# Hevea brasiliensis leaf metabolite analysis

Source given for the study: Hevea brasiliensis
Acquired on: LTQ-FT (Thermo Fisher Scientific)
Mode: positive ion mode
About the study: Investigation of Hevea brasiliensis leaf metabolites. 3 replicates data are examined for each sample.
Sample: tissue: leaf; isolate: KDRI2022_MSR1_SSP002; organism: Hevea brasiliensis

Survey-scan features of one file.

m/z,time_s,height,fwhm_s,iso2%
384.187,1743,7.7e3,11,-
311.995,1744,1.8e4,42,-
304.634,1744,9.3e3,17,-
701.206,1744,6.5e3,7,-
787.279,1746,1.1e4,13,-
782.324,1746,9.6e3,11,-
389.142,1746,6.7e3,6,-
342.212,1747,1.3e4,7,-
304.643,1747,1.2e4,9,-
347.159,1747,1.1e4,11,-
547.215,1747,9.4e3,9,-
542.260,1747,9.1e3,7,-
1123.646,1747,8.5e3,20,-
347.165,1747,8.3e3,13,-
439.230,1747,7.6e3,14,-
811.904,1747,7.3e3,16,-
513.291,1747,6.3e3,16,-
503.153,1747,5.3e3,9,-
309.991,1749,1.0e4,99,-
491.246,1749,7.7e3,9,-
486.291,1749,7.7e3,7,-
377.043,1751,1.8e4,11,-
1124.650,1754,1.1e4,6,-
817.291,1754,5.6e3,13,-
469.264,1756,2.2e4,9,-
249.206,1756,8.0e3,28,-
405.208,1756,7.8e3,19,-
405.458,1756,5.5e3,32,-
491.246,1757,2.2e4,13,-
486.291,1757,1.9e4,10,-
418.171,1757,1.8e4,9,-
540.170,1757,1.0e4,9,-
570.325,1757,7.9e3,19,-
423.114,1757,7.1e3,10,-
631.263,1757,5.3e3,9,-
844.459,1757,5.3e3,48,-
439.230,1762,8.5e3,7,-
379.039,1765,2.2e4,12,-
545.200,1765,1.8e4,9,-
540.244,1765,1.3e4,12,-
